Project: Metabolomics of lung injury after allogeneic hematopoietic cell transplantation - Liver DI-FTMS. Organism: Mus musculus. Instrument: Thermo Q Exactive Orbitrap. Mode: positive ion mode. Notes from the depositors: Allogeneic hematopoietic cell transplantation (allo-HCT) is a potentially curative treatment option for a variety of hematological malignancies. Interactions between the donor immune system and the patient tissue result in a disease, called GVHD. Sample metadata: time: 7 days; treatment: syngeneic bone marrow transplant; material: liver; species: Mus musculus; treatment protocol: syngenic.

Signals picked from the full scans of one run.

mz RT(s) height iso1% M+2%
848.770 52 2.1e6 - -
794.552 52 4.7e5 - -
918.868 73 5.2e5 - -
270.279 79 4.4e5 - -
837.620 79 4.1e5 - -
795.562 84 4.0e5 - -
523.451 90 4.0e5 - -
876.801 95 6.2e6 - -
887.832 95 2.4e6 88 -
797.637 95 1.3e6 - -
842.627 95 1.1e6 - -
777.642 95 8.6e5 - -
918.866 95 6.7e5 - -
848.770 100 2.0e6 - -
798.641 100 1.3e6 - -
879.741 100 1.1e6 - -
895.865 100 9.5e5 - -
742.538 100 5.9e5 - -
886.765 100 5.2e5 - -
864.825 100 4.4e5 - -
641.582 106 4.2e5 - -
819.631 111 1.9e6 - -
910.843 111 1.6e6 - -
884.758 111 5.8e5 - -
501.357 111 4.1e5 - -
805.665 111 3.8e5 - -
784.578 117 1.2e7 - -
780.553 117 1.8e6 - -
922.785 117 1.0e6 - -
931.840 117 8.5e5 - -
792.552 117 7.9e5 63 -
946.786 117 4.8e5 - -
795.639 117 4.6e5 - -
703.626 117 4.4e5 - -
735.573 122 1.9e6 - -
847.758 122 1.0e6 - -
911.847 127 1.4e6 - -
498.347 127 5.3e5 - -
792.553 133 6.9e5 - -
907.771 143 5.6e5 - -
870.376 143 4.7e5 - -
898.786 149 9.6e6 - -
819.630 149 1.8e6 - -
781.557 149 1.2e6 - -
905.756 149 1.0e6 - -
922.784 149 9.8e5 - -
888.801 149 4.9e5 - -
930.776 149 4.2e5 - -
842.627 154 1.0e6 - -
919.872 154 5.2e5 - -
889.844 160 1.9e6 - -
735.573 160 1.9e6 - -
798.640 160 1.2e6 - -
854.799 160 5.5e5 - -
820.585 160 5.0e5 - -
527.381 160 4.9e5 - -
664.457 160 4.6e5 - -
662.572 160 4.2e5 - -
777.642 165 7.7e5 - -
931.851 165 4.6e5 - -
796.634 170 1.5e6 - -
919.873 170 5.5e5 - -
864.826 170 4.3e5 - -
792.552 176 6.7e5 - -
931.841 181 8.7e5 - -
762.583 192 1.5e7 3 -
898.786 192 9.5e6 - -
819.631 192 1.7e6 - -
910.843 192 1.6e6 - -
779.649 192 4.8e5 - -
783.573 197 1.6e7 - -
780.554 197 1.7e6 - -
798.641 197 1.1e6 - -
932.846 197 6.2e5 - -
918.869 197 6.0e5 - -
920.877 197 5.5e5 - -
797.638 203 1.3e6 - -
928.832 203 1.1e6 - -
792.552 203 7.0e5 - -
876.801 208 6.0e6 - -
735.573 208 2.0e6 - -
847.757 208 8.9e5 - -
793.569 213 5.2e5 - -
814.558 213 4.5e5 - -
841.624 219 1.4e6 - -
919.873 224 4.3e5 - -
818.636 240 4.1e5 - -
918.867 246 6.3e5 - -
714.618 246 5.8e5 - -
922.785 251 1.0e6 - -
895.865 251 8.3e5 - -
523.451 251 5.3e5 - -
634.541 251 5.0e5 - -
637.560 251 4.8e5 - -
881.755 251 4.6e5 - -
784.579 256 1.3e7 - -
888.836 256 2.0e6 - -
781.557 256 1.2e6 - -
798.641 256 1.1e6 - -
811.669 256 4.5e5 - -
641.582 256 4.1e5 - -
744.593 256 4.0e5 - -
703.626 256 3.8e5 - -
819.631 262 1.9e6 - -
776.637 262 8.5e5 - -
909.608 262 5.8e5 - -
907.769 267 4.8e5 - -
768.554 272 3.6e6 - -
780.553 272 1.7e6 - -
792.553 272 8.1e5 - -
777.642 272 7.7e5 - -
476.307 272 4.9e5 - -
731.606 272 4.3e5 - -
844.739 272 4.0e5 - -
898.786 278 9.0e6 - -
847.757 278 1.0e6 - -
770.560 278 1.0e6 - -
922.785 278 8.5e5 - -
909.770 278 4.7e5 - -
919.872 278 4.6e5 - -
773.571 278 4.3e5 - -
691.622 283 4.9e5 - -
743.533 283 4.9e5 - -
934.421 289 5.8e5 - -
344.228 294 9.4e5 - -
300.202 294 7.1e5 - -
856.796 299 1.0e6 - -
235.169 299 5.2e5 - -
814.557 310 4.6e5 - -
780.553 315 1.6e6 75 -
742.538 315 6.4e5 - -
792.551 321 8.4e5 - -
895.865 321 8.2e5 - -
794.553 321 4.4e5 - -
782.569 326 2.5e7 - -
797.637 326 1.3e6 - -
799.644 326 1.2e6 - -
173.449 326 8.1e5 - -
289.293 326 4.5e5 - -
800.580 326 4.4e5 - -
794.636 332 5.0e5 - -
881.746 332 4.7e5 - -
527.381 332 4.6e5 - -
837.620 332 4.4e5 - -
762.583 337 1.5e7 - -
735.573 337 1.9e6 - -
909.838 337 1.9e6 - -
841.624 337 1.4e6 - -
798.641 337 1.1e6 - -
909.608 337 5.5e5 - -
811.575 337 5.5e5 - -
634.541 337 4.9e5 - -
782.569 342 2.6e7 66 -
807.573 342 1.8e7 - -
898.786 342 1.0e7 - -
876.800 342 6.9e6 - -
876.792 342 6.9e6 - -
902.817 342 6.8e6 - -
888.841 342 2.2e6 88 -
928.832 342 1.3e6 - -
857.800 342 1.2e6 - -
856.797 342 1.2e6 - -
927.817 342 1.1e6 - -
879.741 342 1.0e6 - -
905.757 342 9.7e5 - -
931.843 342 9.4e5 77 56
777.642 342 9.3e5 - -
776.638 342 9.2e5 - -
918.867 342 6.8e5 85 -
1467.006 342 5.9e5 93 -
860.819 342 5.7e5 - -
910.550 342 5.5e5 - -
788.578 342 5.4e5 - -
891.811 342 4.9e5 - -
814.557 342 4.9e5 - -
731.606 342 4.8e5 - -
786.505 342 4.7e5 - -
763.587 348 1.2e7 - -
819.631 348 2.0e6 - -
912.850 348 1.5e6 - -
847.758 348 1.1e6 - -
811.669 348 5.9e5 - -
899.802 348 5.4e5 - -
742.596 348 4.6e5 - -
637.560 348 4.4e5 - -
662.572 348 4.2e5 - -
844.739 358 5.0e5 - -
922.785 364 1.1e6 - -
790.538 364 8.2e5 - -
919.872 364 4.8e5 - -
818.636 364 4.5e5 - -
819.633 369 1.8e6 - -
371.101 369 4.9e5 - -
898.875 369 4.4e5 - -
735.573 375 2.0e6 - -
770.560 375 1.3e6 - -
781.557 375 1.2e6 - -
861.823 375 5.0e5 - -
610.541 385 5.7e5 - -
773.588 391 4.4e5 - -
799.644 396 1.1e6 - -
922.785 396 9.4e5 - -
907.772 396 5.3e5 - -
805.665 396 4.3e5 - -
782.569 401 2.6e7 62 -
807.573 401 1.7e7 - -
762.583 401 1.6e7 - -
898.786 401 1.1e7 - -
735.573 401 1.9e6 - -
780.554 401 1.8e6 - -
842.628 401 1.2e6 - -
847.757 401 1.0e6 - -
927.813 401 1.0e6 - -
857.800 401 9.8e5 - -
529.462 401 8.6e5 - -
792.552 401 7.0e5 - -
918.868 401 6.5e5 85 -
930.775 401 5.4e5 - -
779.649 401 4.9e5 - -
907.766 401 4.8e5 - -
951.811 401 4.4e5 - -
891.811 401 4.2e5 - -
777.641 407 7.1e5 - -
703.626 407 4.2e5 - -
338.342 407 4.2e5 - -
797.637 412 1.4e6 - -
909.770 412 4.5e5 - -
498.346 418 5.0e5 - -
634.541 418 4.5e5 - -
744.593 418 4.3e5 - -
814.557 423 4.6e5 - -
638.572 423 4.5e5 - -
770.560 428 1.0e6 - -
742.538 428 5.7e5 - -
641.582 434 4.1e5 - -
819.631 439 2.1e6 - -
735.573 439 1.8e6 - -
857.801 439 9.2e5 - -
922.784 439 8.4e5 - -
795.639 439 5.4e5 - -
743.533 439 4.6e5 - -
881.756 439 4.6e5 - -
818.636 439 4.4e5 - -
820.585 439 4.1e5 - -
203.086 444 5.3e5 - -
797.637 450 1.1e6 - -
610.541 455 5.0e5 - -
931.851 455 4.7e5 - -
888.836 466 1.9e6 - -
842.627 466 1.0e6 - -
895.864 466 8.1e5 - -
781.557 471 1.2e6 - -
922.784 471 9.0e5 - -
777.642 471 6.7e5 - -
889.844 477 1.9e6 - -
371.101 477 7.4e5 - -
798.640 482 1.2e6 - -
763.587 487 1.3e7 - -
780.554 487 2.1e6 - -
770.560 487 1.1e6 - -
800.648 487 1.1e6 - -
895.864 487 8.4e5 - -
907.769 487 5.6e5 - -
949.796 487 5.3e5 - -
931.851 487 5.2e5 - -
794.552 487 4.8e5 - -
783.573 493 1.7e7 - -
898.786 493 9.9e6 - -
834.601 493 7.2e6 - -
735.573 493 2.0e6 - -
909.833 493 2.0e6 - -
841.624 493 1.3e6 - -
847.758 493 1.2e6 - -
799.644 493 1.0e6 - -
792.553 493 7.9e5 - -
889.799 493 5.4e5 - -
814.556 493 4.7e5 - -
888.837 498 2.2e6 - -
922.785 498 1.0e6 - -
919.872 498 5.8e5 89 -
779.649 498 5.2e5 - -
793.569 498 4.7e5 - -
876.794 504 6.8e6 - -
777.640 504 7.6e5 - -
842.627 509 1.0e6 - -
792.550 509 6.9e5 - -
876.795 514 6.5e6 - -
910.844 514 1.7e6 - -
797.637 514 1.5e6 74 -
863.821 514 6.0e5 - -
523.451 514 6.0e5 - -
852.792 514 5.7e5 - -
885.761 514 4.6e5 - -
881.756 514 4.6e5 - -
781.557 520 1.2e6 - -
777.642 520 7.9e5 - -
664.457 525 4.4e5 - -
637.560 536 4.4e5 - -
173.449 541 6.8e5 - -
714.618 541 4.8e5 - -
857.581 541 4.7e5 - -
742.596 541 4.6e5 - -
807.573 547 1.7e7 - -
898.786 552 9.5e6 - -
842.627 552 1.0e6 - -
798.565 552 4.7e5 - -
794.553 552 4.6e5 - -
797.637 563 1.3e6 - -
898.786 568 1.0e7 - -
768.554 568 4.0e6 - -
895.865 568 8.6e5 - -
886.786 568 5.5e5 - -
921.881 568 4.9e5 - -
789.582 568 4.8e5 - -
800.580 573 4.4e5 - -
951.811 579 4.2e5 - -
922.785 590 9.7e5 - -
783.573 595 1.7e7 - -
1467.006 595 5.3e5 - -
